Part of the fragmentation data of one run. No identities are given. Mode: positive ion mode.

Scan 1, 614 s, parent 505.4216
strong (>30%): 503.2881 505.4238
medium (5-30%): 276.1569 283.2701 357.1870 437.1956 456.2443 502.2931 503.4251
weak (<5%): 137.1289 273.9480 333.2775 334.2633 336.6943 338.1517 359.3422 361.2999 416.3974 436.3257 437.2942 466.3293 477.5497 502.4013 503.4597

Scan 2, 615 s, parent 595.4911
strong (>30%): 595.4929
weak (<5%): 82.9456 89.0597 106.9616 216.9253 227.1918 235.1393 238.0106 264.2679 265.2712 273.1691 283.2676 312.3377 386.4614 535.2465 555.0305 574.5699 593.3137 593.4609

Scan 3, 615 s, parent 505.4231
strong (>30%): 505.4218
medium (5-30%): 503.2783
weak (<5%): 195.1335 266.2666 333.2859 333.8777 411.2757 435.2066 436.9741 443.4130 457.2788 466.2779 487.2896 488.4625 502.1706 502.3172 502.3573 502.4193 503.4439

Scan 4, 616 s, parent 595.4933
strong (>30%): 595.4912
weak (<5%): 156.1022 201.1816 221.1865 227.1988 228.2002 261.2641 264.2692 265.2799 266.2755 309.3207 311.3046 322.8423 325.2135 327.1596 327.2221 368.1707 381.3922 408.1945 440.2993 492.1846 525.2880 533.3052 535.2469 552.1268 554.9611 555.4453 556.3992 556.4590 557.4275 560.3765 592.4675 592.5693 593.3401 593.3754 593.9407

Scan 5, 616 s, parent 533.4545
strong (>30%): 533.4564
medium (5-30%): 531.3849
weak (<5%): 101.0686 102.0776 106.0814 179.0646 230.1942 243.1216 262.0801 264.2597 265.2550 274.8064 327.1433 342.3136 436.2304 479.3224 487.3455 494.7134 516.5117 530.4282 531.0228 531.3243 531.4870

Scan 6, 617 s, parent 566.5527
strong (>30%): 284.2945 548.5388 563.5213 566.5533
medium (5-30%): 83.0809 98.1070 147.1196 240.2652 252.2660 254.2858 264.2372 264.2661 266.2815 285.2986 310.3097 368.3590 505.4250 528.5156 530.5317 546.5241 549.4844 549.5353 550.5216 563.3740 564.3823
weak (<5%): 80.9481 111.0773 133.0816 213.1631 256.2558 309.3244 330.6980 445.2588 545.4734 547.5078 564.6079

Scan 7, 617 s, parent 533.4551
strong (>30%): 533.4563
medium (5-30%): 264.2725 531.3511 531.3867
weak (<5%): 87.9668 101.0718 143.0852 185.1499 195.1524 238.0672 252.1976 267.1398 269.2399 282.2811 307.1019 308.1086 321.1476 352.8136 355.2845 386.9157 450.0796 465.0215 466.8850 490.9806 496.4055 515.4707 516.5116 517.5258 519.4284 528.7994 530.3461 530.4236 530.5073 530.8452 531.2349 531.4773

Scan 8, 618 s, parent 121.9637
strong (>30%): 121.9658
weak (<5%): 82.0665

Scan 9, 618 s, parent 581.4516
strong (>30%): 299.1953 581.4521
medium (5-30%): 87.0417 101.0554 119.0076 135.0868 158.9662 173.1553 183.2096 212.9948 227.1449 228.1294 264.2660 278.2837 282.1626 283.2859 300.1627 300.1983 327.2267 328.3656 341.2137 362.3120 372.9514 381.2753 382.3521 456.4120 513.3782 523.2843 524.4837 560.5380 560.9441 561.5464 562.5446 578.5029 579.3602 579.4863

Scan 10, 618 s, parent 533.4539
strong (>30%): 531.3852 533.4573
medium (5-30%): 79.0532 102.0759 177.1647 250.2576 264.2693 282.2836 428.3569 531.3455 531.4337 531.5609
weak (<5%): 90.9753 120.9687 138.0520 140.0509 144.8699 165.0916 178.0867 205.1110 227.1199 237.2165 244.1328 255.2310 265.2743 282.2133 335.2303 379.3430 400.3542 426.8138 471.8240 479.3155 487.7916 518.4936 529.8834 531.2736

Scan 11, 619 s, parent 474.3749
strong (>30%): 471.3293 474.3716
medium (5-30%): 98.9828 133.0863 173.1192 204.1157 222.1245 228.2321 239.1082 246.0905 270.2735 277.1827 302.2796 344.2098 346.2241 359.3271 431.1634 435.3419 445.3327 471.3728 471.7507 472.3331
weak (<5%): 115.9100 123.1162 219.0684 234.0907 259.0004 328.0329 354.1779 414.2472 431.9306 436.3613 443.2909 471.4308

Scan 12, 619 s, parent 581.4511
strong (>30%): 299.1985 327.2235 382.3480 581.4470
medium (5-30%): 97.1030 121.1004 123.1231 182.0829 213.1834 238.2520 249.0640 266.2819 275.7211 278.2824 279.2786 296.2922 320.2293 328.2214 381.2840 381.3413 382.3811 383.3542 509.3812 513.3909 514.4003 532.5503 538.5508 544.5419 560.5405 561.5352 564.5420 578.4823 578.9124 579.3554 579.4218 579.5032

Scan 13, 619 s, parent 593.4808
strong (>30%): 593.4774
medium (5-30%): 120.9873 137.0458 275.2889 327.2285 505.0112 554.5322 555.4341 574.5581 590.0737 590.4792 591.3934 591.4949 591.5575
weak (<5%): 80.9494 203.1190 264.2598 265.2739 282.2842 299.2643 328.2278 353.3390 355.3561 364.2552 395.3069 415.2047 427.2930 447.3717 451.4236 467.1188 473.3679 545.3698 550.9927 572.5215 573.5437 591.3276

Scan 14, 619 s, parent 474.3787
strong (>30%): 474.3767
medium (5-30%): 90.9706 133.0842 151.0751 228.2232 249.1184 360.2349 427.2662 431.3492 471.3250 472.3450 472.4092 472.4460
weak (<5%): 98.9829 118.0503 129.0775 167.0680 178.1238 179.0535 192.0505 193.0847 219.0745 227.0504 240.9214 253.8275 308.1186 331.3122 332.3035 404.9694 406.0784 409.9684 471.2334

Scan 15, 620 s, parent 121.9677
strong (>30%): 121.9650
weak (<5%): 93.0575

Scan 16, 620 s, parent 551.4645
strong (>30%): 250.2538 264.2693 534.5257 551.4645
medium (5-30%): 90.9791 252.2691 265.2758 268.2640 278.2819 279.2843 282.2808 355.0790 382.3513 516.5194 517.5223 535.5303 536.5287 548.5224
weak (<5%): 87.0415 101.0701 119.0889 147.1143 178.0964 225.0349 234.7292 251.2598 253.2692 270.2742 273.1444 283.2808 296.2896 327.2281 412.0635 513.4143 519.9427 548.4622

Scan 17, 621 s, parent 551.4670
strong (>30%): 551.4639
medium (5-30%): 250.2531 264.2685 534.5243 535.5287
weak (<5%): 115.0811 126.0934 138.1049 163.0855 167.1785 175.0349 186.2308 239.1041 252.2706 266.2843 268.2726 268.2947 270.2771 278.2809 282.2756 283.2831 305.1068 313.1459 383.0046 383.3432 480.3376 480.9833 504.4982 516.5284 517.5233 534.4101 534.4724 541.8788 548.4452 549.3456 549.4680

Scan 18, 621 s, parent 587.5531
strong (>30%): 585.4870 587.5472
weak (<5%): 130.0643 131.9328 151.0431 159.1086 164.1244 255.0489 284.2960 305.9479 307.2544 315.9159 316.9753 327.3328 329.2396 338.3041 355.1749 375.2059 376.1974 385.2697 419.3534 429.2727 443.2658 471.8745 517.3737 528.7551 570.5526 572.5500 573.5298 584.2781 584.5291 584.9017 585.2106 585.3482 585.5831

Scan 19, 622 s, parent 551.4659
strong (>30%): 551.4645
medium (5-30%): 534.5239
weak (<5%): 77.0384 85.0831 90.9759 95.0845 155.0673 176.0607 207.2032 227.1965 228.1996 250.2305 250.2523 251.9999 255.2440 261.1684 264.2682 280.3102 284.2948 286.3089 297.2927 360.2697 368.3309 389.0541 431.3573 480.3347 481.2593 489.7240 511.4467 512.3661 514.7100 535.5105 536.5323 547.3035 549.3392 549.4954

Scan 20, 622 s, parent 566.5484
strong (>30%): 284.2963 548.5380 566.5532
medium (5-30%): 163.1452 165.1263 197.1909 226.9644 263.2382 264.2351 264.2804 265.2570 266.2887 282.2752 285.2917 286.3009 302.3139 303.3141 310.3104 327.3363 524.9965 549.5415 550.5449 564.3713
weak (<5%): 111.1175 165.1637 175.1241 175.1495 273.2070 278.2926 283.2848 292.3038 300.2750 444.3318 526.4313 563.3792 564.2686

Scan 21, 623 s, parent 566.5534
strong (>30%): 284.2974 548.5431 549.5444 566.5485
medium (5-30%): 81.0674 121.0978 133.0862 137.1333 165.1248 245.2201 247.2393 250.2611 255.2268 263.2349 265.2521 266.2843 282.2771 283.2571 285.2941 302.3050 303.3072 310.3114 327.3389 546.5194 550.5534 563.3399 563.3846 563.5132 564.3293
weak (<5%): 79.0564 108.0878 209.1919 230.2237 257.3105 563.4734 564.6490

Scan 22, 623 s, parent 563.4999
strong (>30%): 548.5452 561.3245
medium (5-30%): 95.0854 101.0696 133.1026 139.1138 158.9608 163.1500 175.1461 197.1523 220.2166 245.1898 245.2225 247.2395 250.2486 254.2831 258.1061 265.2626 266.2841 282.2802 284.2936 300.2850 302.3041 310.3087 327.3351 446.2627 463.2501 474.0597 515.3156 530.5310 546.4986 560.2542 560.3842 560.4639 560.5197 561.3934

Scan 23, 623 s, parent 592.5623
strong (>30%): 264.2730 266.2757 284.2931 574.5552 575.5528 589.3690 590.3628
medium (5-30%): 101.0730 109.1005 168.1712 209.0083 219.1397 281.7072 284.9131 311.2412 339.3392 353.3544 413.6781 415.2101 453.3311 470.3415 545.3730 572.5453 574.4227 574.4611 576.5529 587.6691 589.4289 589.4821 589.5281 589.6606 590.0121 590.4249 590.5420 590.7241

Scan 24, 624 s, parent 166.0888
strong (>30%): 124.0873
medium (5-30%): 84.0435 108.0395 123.0915 125.0730 148.0839
weak (<5%): 83.0582 85.0419 132.1358 149.0816

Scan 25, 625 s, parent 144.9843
strong (>30%): 121.9656
medium (5-30%): 131.9616 144.9821
weak (<5%): 122.9671 123.9635

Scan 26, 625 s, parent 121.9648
strong (>30%): 121.9666
medium (5-30%): 122.0692 122.0954

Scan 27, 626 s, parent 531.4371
strong (>30%): 531.4378
medium (5-30%): 97.0736 101.0715 130.1591 158.9629 178.0837 184.2070 226.9499 244.1023 265.2725 268.2697 343.0224 371.1692 414.4015 443.3477 462.8634 488.9368 489.8056 491.8191 524.6867 529.3672 529.4157 529.5505
weak (<5%): 140.9747 485.3334

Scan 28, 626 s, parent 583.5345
strong (>30%): 337.3105 581.4719 583.5286
medium (5-30%): 82.9410 87.0447 90.9760 147.1182 200.7704 219.8836 235.1592 243.9504 244.1849 281.2608 283.2657 288.1684 297.2378 299.3051 325.2154 338.3211 356.3245 377.1768 382.3473 383.3614 415.2299 438.4116 460.3240 475.2806 491.2411 501.8273 507.1735 534.5814 538.5355 540.0104 579.7279 580.3395 581.3201

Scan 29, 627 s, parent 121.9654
strong (>30%): 121.9652
weak (<5%): 98.9468 108.9458

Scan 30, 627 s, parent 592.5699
strong (>30%): 284.2926 574.5560 592.5620
medium (5-30%): 95.0848 134.0920 147.1179 159.1183 203.1822 257.1140 264.2703 266.2871 273.1803 285.2558 285.2928 299.3080 300.2946 302.3096 308.2433 321.1429 328.3376 336.3251 337.3053 338.3369 354.3498 414.2483 443.1919 475.2342 479.2624 498.4744 532.3410 573.3835 575.5538 589.3962 589.4762 590.5499 590.9767

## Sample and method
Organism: Homo sapiens
Mass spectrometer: maXis
Study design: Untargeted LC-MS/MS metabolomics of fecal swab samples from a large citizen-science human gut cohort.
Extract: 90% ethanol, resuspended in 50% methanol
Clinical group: unhealthy (not otherwise specified)
Material: feces
Title: AmericanGut3K dataset
Tags: Fecal
